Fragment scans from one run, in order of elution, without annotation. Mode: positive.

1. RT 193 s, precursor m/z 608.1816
mz,intensity
206.0804,100
382.1263,56
209.0426,43
400.1396,14
367.1035,14
207.0842,13
383.1316,12
352.0795,9
351.1089,9
210.0454,5
324.1250,5
191.0571,5
414.1151,5
590.1650,4
366.0875,4
339.1035,3
401.1434,3
165.0542,3

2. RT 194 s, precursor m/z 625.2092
mz,intensity
206.0804,100
382.1285,61
209.0446,44
400.1358,20
414.1163,10
352.0836,10
383.1295,9
207.0850,8
367.1043,8
608.1735,8
338.1025,7
324.0878,6
336.0851,6
351.1068,6
590.1675,5
324.1235,5
353.0862,4
609.1829,3

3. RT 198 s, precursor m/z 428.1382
mz,intensity
236.0897,100
428.1336,56
221.0680,42
400.1370,24
150.0278,16
178.0210,15
193.0500,15
364.2586,13
294.0679,12
179.0306,12
237.0950,11
149.1481,11
293.0579,10
225.1451,10
218.0814,10
189.0853,9
377.0594,9
367.1770,9

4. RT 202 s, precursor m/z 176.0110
mz,intensity
95.0102,100
86.0053,68
104.0136,57
116.0054,35
95.9995,18
146.0087,16
76.9985,15
125.0113,13
86.9921,12
109.9856,10
108.9955,9
116.9952,5
116.1541,5
156.1161,5
73.9808,4
97.0058,4
78.9865,4
156.9873,3

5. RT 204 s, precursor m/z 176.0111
mz,intensity
95.0093,100
116.0065,34
104.0140,27
86.0043,25
125.0101,13
95.9985,8
94.9862,7
97.0065,7
86.9924,6
77.9677,5
146.0126,5
118.9902,4
152.9859,3
76.9973,3
118.9427,3
107.9873,2

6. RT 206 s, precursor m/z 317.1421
mz,intensity
287.0891,100
272.0663,88
275.0923,52
175.0735,26
84.9599,26
232.0763,26
246.0619,24
190.0598,24
276.0832,23
243.0672,22
261.0731,21
260.0656,21
161.0641,20
160.0497,20
229.0461,20
215.0686,19
186.0694,18
273.0730,17

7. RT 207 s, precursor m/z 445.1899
mz,intensity
181.0868,100
195.0659,79
166.0629,62
152.0478,16
167.0719,15
445.1899,14
182.0891,13
151.0405,12
136.0534,10
219.1049,9
196.0704,8
139.0775,8
148.0513,8
415.1682,7
188.0849,6
409.1638,6
151.0756,5
137.0619,5

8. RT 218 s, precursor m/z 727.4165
mz,intensity
79.0219,100
511.3423,85
155.0859,52
451.3245,48
405.3160,40
157.1021,38
423.3256,38
483.3490,28
571.3663,23
109.1016,23
529.3602,20
512.3494,18
631.3899,17
223.1453,16
433.3127,15
169.1023,15
387.3042,14
493.3304,14

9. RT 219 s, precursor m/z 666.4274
mz,intensity
511.3417,100
451.3238,69
157.1019,45
423.3271,42
631.3927,38
405.3190,36
155.0856,34
159.1181,34
183.1167,33
666.4241,33
169.1007,32
529.3577,32
109.1003,27
512.3478,23
173.0949,22
571.3641,22
149.1358,21
406.3165,21

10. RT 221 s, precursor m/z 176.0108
mz,intensity
95.0091,100
104.0153,37
86.0048,34
86.9917,15
116.0095,14
95.9991,11
125.0133,10
146.0090,9
107.0027,8
99.0079,6
87.0086,5
106.9853,5
120.9618,5
76.9985,4
77.9892,4
108.9994,3
85.9526,3

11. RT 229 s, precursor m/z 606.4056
mz,intensity
451.3270,100
157.1013,71
433.3189,56
241.1248,49
95.0901,46
155.0871,40
452.3239,33
145.1040,32
183.1160,32
209.1365,31
109.1029,31
163.1488,29
121.1015,27
275.2020,26
187.1470,24
469.3248,24
287.1705,22
135.1205,22

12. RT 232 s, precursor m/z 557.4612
mz,intensity
557.4529,100
105.0706,25
119.0837,21
93.0694,18
161.1287,15
187.1556,15
303.2255,15
539.4528,15
95.0870,14
133.0977,11
349.2369,10
109.1028,10
81.0718,10
129.0652,9
285.2226,9
157.1014,9
289.2215,8
341.2946,8

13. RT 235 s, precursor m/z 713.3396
mz,intensity
357.1679,100
241.0843,76
301.1054,30
259.0950,20
223.0741,19
255.0990,17
358.1713,15
242.0875,11
297.1446,10
226.0608,7
302.1082,6
213.0887,4
260.0942,4
273.1088,3
224.0790,3
315.1591,2
359.1730,2

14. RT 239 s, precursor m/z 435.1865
mz,intensity
357.1696,100
255.1000,46
241.0849,44
223.0759,20
297.1465,19
358.1725,16
273.1124,12
226.0640,11
259.0966,9
213.0915,9
242.0881,8
198.0653,7
256.1050,7
179.0871,5
240.0782,5
301.1071,5
237.0917,5
315.1585,5

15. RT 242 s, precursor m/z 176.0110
mz,intensity
95.0101,100
116.0059,44
104.0148,43
77.9917,22
86.0051,9
97.0038,9
86.9945,8
107.0002,8
72.9407,6
77.0003,6
116.9944,5

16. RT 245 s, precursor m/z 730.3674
mz,intensity
357.1716,100
241.0870,35
255.1033,28
358.1757,20
297.1510,10
315.1596,5
298.1501,5
259.0967,5
242.1010,4
357.1219,3
315.1278,3
273.1195,3
223.0762,3
301.1102,2

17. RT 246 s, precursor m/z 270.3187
mz,intensity
270.3158,100
159.0711,14

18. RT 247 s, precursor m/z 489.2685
mz,intensity
313.2762,100
155.0122,44
393.2441,26
98.9869,21
79.0231,16
314.2756,11
239.2414,9
221.2253,5
394.2545,5
275.2828,5
313.2071,5
135.0784,4
116.9964,3
333.2608,3
341.2188,3
197.1341,3
240.2414,2
137.0289,2

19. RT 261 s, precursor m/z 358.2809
mz,intensity
79.0218,100
95.0862,35
241.0873,29
213.0866,20
242.0801,15
84.0784,14
133.1097,14
79.0008,13
255.0869,12
81.0758,12
160.0997,12
100.0767,11
81.0176,10
299.1540,10
136.9180,10
97.1083,9
105.0727,9
109.0989,9

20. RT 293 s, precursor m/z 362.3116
mz,intensity
284.2954,100
79.0217,69
285.2953,32
298.8796,11
138.9189,6
213.8744,5
144.1330,5
270.8854,4
170.9692,4
102.0923,4
302.3210,4
325.3163,4
123.9141,3

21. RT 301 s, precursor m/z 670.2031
mz,intensity
466.1106,100
468.1053,23
465.1126,22
464.1097,20
467.1150,16
116.0539,10
128.1447,9
172.1136,6
281.0408,4
279.0387,4
236.9985,4
205.0067,3
670.1966,3
245.0532,3
207.0042,3
433.1336,2
140.1442,2
298.0423,2

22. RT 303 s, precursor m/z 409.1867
mz,intensity
172.1163,100
204.0865,55
116.0527,29
128.1441,17
173.1233,8
129.1513,8
206.0903,6
117.0494,6
229.0858,5
205.1627,4
240.9669,4
172.0473,4
118.0685,4
205.0951,3
328.3581,3
135.9599,3
148.0248,3
173.9170,3

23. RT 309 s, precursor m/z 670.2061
mz,intensity
466.1104,100
467.1113,18
468.1074,18
464.1101,15
465.1155,11
172.1139,9
219.0217,7
281.0442,6
116.0538,6
128.1447,6
205.0030,4
433.1358,4
279.0548,3
221.0179,3
128.1241,2

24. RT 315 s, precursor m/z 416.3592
mz,intensity
338.3405,100
79.0222,61
321.3167,28
303.3076,9
114.0915,9
339.3480,8
198.1800,6
304.3089,6
121.1009,5
125.0975,5
268.2748,5
251.2336,5
97.1027,5
83.0870,5
296.3435,4
80.0254,4
135.1123,4
205.1962,3

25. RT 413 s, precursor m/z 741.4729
mz,intensity
663.4502,100
495.2650,89
607.3871,56
439.2020,52
551.3218,43
383.1369,34
664.4608,29
440.2029,26
496.2702,26
608.3878,25
327.0847,12
552.3329,11
384.1348,6
307.1065,5
328.0819,5
685.4273,5
441.2167,4
439.1413,4

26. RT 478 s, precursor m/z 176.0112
mz,intensity
95.0098,100
104.0150,51
116.0063,25
86.0043,21
125.0114,13
96.0030,10
146.0078,9
86.9963,8
76.9996,8
107.0022,5
109.9903,4
105.0143,3
108.0120,3
87.9978,2

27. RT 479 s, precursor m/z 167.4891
mz,intensity
100.0020,100
109.0104,61
101.9980,43
111.0029,37
108.0164,29
79.0045,22
87.0219,19
94.9927,19
120.9829,15
110.0050,14
155.0184,13
139.9976,12
154.9399,10
92.9887,10
108.9779,9
121.9328,9
138.9137,9
95.0252,9

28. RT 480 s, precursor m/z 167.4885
mz,intensity
101.9990,100
109.0062,80
108.0165,38
90.9955,23
138.0177,23
100.9917,17
112.0043,15
138.9909,15
99.9999,13
125.9725,13
80.0027,13
141.0129,13
114.0047,12
119.9375,12
111.0062,11
70.0005,11
159.9459,11
109.9920,11

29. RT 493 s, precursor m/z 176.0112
mz,intensity
95.0098,100
116.0059,60
86.0041,44
104.0168,23
96.0001,19
76.9992,15
106.9986,14
86.9923,10
146.0078,10
152.9889,9
116.9958,7
81.9947,6
95.0761,6
109.0244,5
96.9984,5
95.9839,5
125.0096,4
85.9350,4

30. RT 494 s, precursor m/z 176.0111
mz,intensity
95.0098,100
104.0145,37
86.0038,19
116.0061,12
86.9949,11
96.0027,8
77.0007,6
77.9960,4
146.0061,4
105.0129,3
120.0071,3
96.9941,3
97.9973,3
137.0059,2

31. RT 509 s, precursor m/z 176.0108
mz,intensity
95.0098,100
104.0137,44
116.0053,32
86.0040,26
96.0011,13
87.9972,11
126.0080,8
110.9931,8
94.9746,7
105.0187,7
76.9929,7
86.9910,6
107.0018,5
85.9809,4
79.0232,4
96.9859,4
117.0068,3
95.0540,2

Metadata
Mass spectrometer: Maxis II HD Bruker q-TOF
Study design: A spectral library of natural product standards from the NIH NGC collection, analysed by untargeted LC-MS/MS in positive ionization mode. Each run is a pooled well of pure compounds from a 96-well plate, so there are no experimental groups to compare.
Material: 9,10-dihydroxy-8,8-dimethyl-9,10-dihydropyrano[2,3-f]chromen-2-one
Run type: standard
Data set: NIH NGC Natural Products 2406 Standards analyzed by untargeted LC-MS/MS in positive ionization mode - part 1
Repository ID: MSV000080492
